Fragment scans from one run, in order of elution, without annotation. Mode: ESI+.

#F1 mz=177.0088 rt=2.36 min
86.003 25
86.997 12
95.009 100
96.007 32
104.014 54
105.012 13
116.006 37
117.004 13
118.002 10
147.007 13

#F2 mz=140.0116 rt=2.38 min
78.997 24
80.990 17
88.993 25
93.974 12
96.992 16
97.008 88
99.003 100
106.954 11
120.988 11
124.963 17

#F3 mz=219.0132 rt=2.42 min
125.972 4
134.967 5
140.997 17
143.929 6
143.984 35
158.952 16
159.007 100
168.949 6
200.998 9
219.014 18

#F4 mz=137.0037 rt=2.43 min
77.988 30
86.003 32
86.993 100
87.996 10
95.009 97
95.999 91
97.001 14
104.015 70
116.004 10
125.010 16

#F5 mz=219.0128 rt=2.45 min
79.015 5
80.990 7
125.976 6
134.959 5
140.997 14
143.927 6
143.982 15
144.966 5
158.955 21
159.007 100

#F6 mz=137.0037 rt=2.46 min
77.986 12
86.002 22
86.992 56
87.994 6
95.010 100
95.999 58
97.002 9
104.014 44
116.005 10
125.010 4

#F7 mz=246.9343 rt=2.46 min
90.905 20
143.013 38
143.982 26
153.895 23
159.008 100
168.917 26
168.991 23
171.906 46
186.929 69
187.002 41

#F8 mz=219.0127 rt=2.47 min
79.017 8
91.054 8
121.913 8
122.983 14
125.973 19
140.996 22
143.984 99
158.950 12
159.007 100
159.039 8

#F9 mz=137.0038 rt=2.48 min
77.986 14
80.014 7
86.004 27
86.992 76
95.009 100
95.999 60
96.998 5
104.014 50
116.005 12
116.996 6

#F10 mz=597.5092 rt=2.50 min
136.976 19
154.984 14
170.958 10
442.486 10
498.496 12
507.502 12
519.492 22
528.498 100
529.006 24
537.483 14

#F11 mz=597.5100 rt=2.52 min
265.949 8
321.933 8
395.480 7
498.497 12
507.499 7
519.495 29
528.501 100
528.997 20
537.504 18
565.963 14

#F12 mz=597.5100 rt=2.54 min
158.988 7
319.931 6
395.488 7
395.989 13
519.497 51
528.496 100
528.998 20
529.495 8
537.509 26
565.959 10

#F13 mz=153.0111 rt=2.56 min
78.997 31
97.008 100
104.997 14
108.991 15
109.011 27
110.017 16
123.007 17
140.983 34
141.017 22
141.988 23

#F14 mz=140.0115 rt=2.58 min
78.970 15
78.998 10
80.993 11
97.006 100
99.005 47
102.996 12
108.971 19
110.011 18
117.013 11
124.964 43

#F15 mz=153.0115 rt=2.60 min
74.929 19
78.996 24
97.008 100
104.995 11
109.008 12
110.019 26
123.009 18
140.978 15
141.015 21
141.988 13

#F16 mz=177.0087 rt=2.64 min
86.003 40
87.000 11
95.009 100
96.006 29
97.001 7
104.014 56
105.012 15
116.006 21
117.004 15
125.010 9

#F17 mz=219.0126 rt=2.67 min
97.007 6
99.003 7
115.998 5
122.985 9
140.999 8
143.929 7
143.984 16
158.952 12
159.008 100
219.012 18

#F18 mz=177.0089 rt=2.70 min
86.003 30
86.995 24
95.009 100
96.005 35
97.003 21
104.014 70
105.011 15
116.006 17
117.005 20
125.012 14

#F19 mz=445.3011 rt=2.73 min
105.071 34
107.086 25
133.103 27
145.102 46
147.117 43
159.119 61
161.134 29
253.195 77
271.206 100
409.277 38

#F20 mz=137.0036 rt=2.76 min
77.985 27
83.983 8
86.002 43
86.993 92
95.009 90
96.000 100
104.012 36
109.986 6
116.009 19
116.993 10

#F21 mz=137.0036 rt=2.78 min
77.987 25
86.004 20
86.992 79
95.009 100
95.999 96
104.015 52
105.013 6
116.006 35
118.943 6
125.008 7

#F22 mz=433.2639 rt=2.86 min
133.102 25
159.118 26
161.134 33
162.134 16
175.080 15
337.217 100
338.222 19
355.150 16
355.230 52
373.238 29

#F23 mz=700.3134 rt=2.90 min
85.027 14
203.022 13
219.019 16
237.028 14
403.118 22
425.098 58
467.111 18
474.241 32
622.299 100
622.799 60

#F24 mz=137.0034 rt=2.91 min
76.998 7
77.986 20
86.003 32
86.993 50
95.009 97
95.998 100
99.004 9
104.014 43
116.006 11
125.013 16

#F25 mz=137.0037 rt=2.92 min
76.997 11
77.987 34
86.003 30
86.993 60
87.999 9
95.009 100
95.998 76
97.004 9
99.007 8
104.014 65

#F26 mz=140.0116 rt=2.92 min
80.992 34
88.990 20
95.996 14
97.005 100
99.003 67
101.991 14
110.010 25
124.965 38
126.959 19
127.956 28

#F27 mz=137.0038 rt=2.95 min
76.997 11
77.987 21
86.004 26
86.992 78
95.009 100
95.998 68
97.002 12
104.015 50
116.004 12
125.011 15

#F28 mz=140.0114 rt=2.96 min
78.997 40
80.993 22
87.005 26
97.007 72
99.001 100
104.968 22
118.989 27
124.966 65
127.971 21
127.991 23

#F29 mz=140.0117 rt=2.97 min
78.997 100
86.993 20
88.992 23
95.003 34
97.006 100
99.002 21
110.010 20
119.038 28
124.964 71
137.943 20

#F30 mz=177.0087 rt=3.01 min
86.004 30
86.994 19
95.009 100
96.004 19
104.014 52
105.013 23
116.006 38
117.004 24
117.998 15
125.012 19

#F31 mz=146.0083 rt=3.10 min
77.987 33
86.002 32
90.947 49
95.009 100
96.001 50
97.005 24
104.014 87
108.961 55
118.000 20
134.916 28

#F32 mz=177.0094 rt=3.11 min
86.002 32
86.995 30
95.009 100
96.006 22
97.004 16
104.014 61
105.012 15
116.006 18
117.004 25
126.010 9

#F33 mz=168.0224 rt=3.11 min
100.001 43
101.002 42
101.999 100
102.971 16
108.017 95
109.008 42
110.011 29
120.980 15
138.020 41
138.993 15

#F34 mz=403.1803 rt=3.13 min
169.103 54
196.089 74
209.092 57
209.131 55
221.097 54
237.127 62
281.152 53
283.130 83
297.142 67
325.145 100

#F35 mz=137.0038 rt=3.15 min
77.987 31
80.997 9
86.002 39
86.993 90
87.995 19
95.010 100
95.999 100
97.003 17
104.014 93
125.009 10

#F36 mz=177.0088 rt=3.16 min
86.004 32
86.996 15
87.997 12
95.009 100
96.006 24
97.004 12
104.015 36
116.006 22
117.005 11
125.010 11

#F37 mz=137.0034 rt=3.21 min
77.987 24
86.002 41
86.993 55
95.010 100
95.998 71
97.006 10
104.015 55
105.003 8
108.014 10
120.965 8

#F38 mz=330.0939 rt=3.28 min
95.004 36
98.976 54
134.978 60
134.997 60
152.991 72
153.007 60
179.084 34
185.094 34
195.001 100
233.097 40

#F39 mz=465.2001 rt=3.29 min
79.020 100
165.070 11
207.119 12
235.111 14
235.147 15
239.148 14
309.153 14
327.160 21
387.183 53
388.191 14

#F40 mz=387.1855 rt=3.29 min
152.944 30
154.986 35
155.090 32
165.069 35
170.957 61
179.084 33
188.966 100
230.958 39
248.970 44
327.157 62

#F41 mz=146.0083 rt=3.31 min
77.987 15
86.003 20
86.991 73
90.949 12
95.010 100
95.999 34
104.013 23
116.005 19
125.012 23
134.919 17

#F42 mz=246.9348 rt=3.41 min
90.903 46
143.011 50
153.894 64
159.008 99
168.918 53
168.993 27
171.905 100
186.929 83
187.001 57
189.913 52

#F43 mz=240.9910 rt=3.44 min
84.959 100
85.964 5
102.973 29
120.944 5
120.978 5
162.978 10
180.953 5
180.987 39
184.001 5
198.997 18

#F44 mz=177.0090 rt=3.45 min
86.003 26
87.001 6
95.009 100
96.006 25
97.005 8
104.015 43
105.011 12
116.006 11
117.005 14
147.006 8

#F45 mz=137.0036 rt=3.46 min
77.987 19
78.991 12
80.011 8
86.003 22
86.993 83
87.995 10
95.009 100
95.999 72
104.014 51
116.007 11

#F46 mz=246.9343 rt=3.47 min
90.901 23
143.013 42
143.981 31
153.894 42
159.007 75
168.919 28
171.906 100
186.928 89
187.001 61
189.917 24

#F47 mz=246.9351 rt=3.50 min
125.000 32
143.012 58
143.984 38
153.893 38
159.007 87
168.918 68
171.905 100
186.929 95
187.003 65
189.916 42

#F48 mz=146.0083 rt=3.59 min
70.957 13
77.986 20
86.005 9
86.993 11
94.944 7
95.009 100
95.999 16
104.015 40
116.903 9
134.918 10

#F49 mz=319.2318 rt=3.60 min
84.959 100
93.071 42
102.972 37
105.070 57
152.988 27
162.974 81
180.985 53
184.987 26
199.000 53
240.989 31

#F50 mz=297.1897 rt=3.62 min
141.071 31
142.078 58
143.086 30
155.090 37
156.094 33
157.101 100
169.102 32
173.102 59
197.133 36
223.151 34

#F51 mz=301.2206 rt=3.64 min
95.085 65
107.086 68
109.065 77
119.086 100
131.086 73
157.104 77
159.082 67
175.111 63
283.209 57
301.218 94

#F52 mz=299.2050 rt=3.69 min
83.049 55
105.070 67
131.087 70
142.078 80
145.098 72
155.086 54
157.102 58
159.116 56
169.103 69
215.144 100

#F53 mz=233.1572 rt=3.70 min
91.055 13
103.052 12
105.070 21
119.088 15
145.103 19
172.953 12
175.077 11
177.093 11
187.109 16
233.154 100

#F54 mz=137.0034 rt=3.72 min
69.985 5
77.986 14
86.001 19
86.993 46
95.009 100
95.030 7
95.999 91
104.015 61
108.006 9
116.007 16

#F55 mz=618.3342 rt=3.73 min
105.035 40
109.103 37
159.115 30
197.135 56
211.151 39
240.192 32
253.197 50
281.190 100
299.204 65
359.235 30

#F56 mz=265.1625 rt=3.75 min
142.078 56
165.070 83
178.077 57
179.086 89
192.092 77
193.099 55
207.117 69
235.113 57
250.134 63
265.159 100

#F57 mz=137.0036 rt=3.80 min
76.997 16
77.988 24
86.002 51
86.991 76
95.008 66
95.998 100
104.015 74
116.005 11
116.994 14
120.960 10

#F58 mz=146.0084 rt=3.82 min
70.947 16
77.986 18
86.992 67
94.947 16
95.009 100
95.998 26
104.012 21
108.960 12
116.972 23
134.920 40

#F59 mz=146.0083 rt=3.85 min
72.936 17
86.005 20
88.971 16
90.949 18
95.010 100
95.998 54
104.016 25
106.910 13
106.964 11
118.992 13

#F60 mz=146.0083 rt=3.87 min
72.938 14
86.006 29
86.994 25
95.009 100
95.999 63
99.004 9
104.015 36
114.914 10
125.003 23
135.917 10

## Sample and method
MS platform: Maxis II HD Bruker q-TOF
This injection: run type: standard
Data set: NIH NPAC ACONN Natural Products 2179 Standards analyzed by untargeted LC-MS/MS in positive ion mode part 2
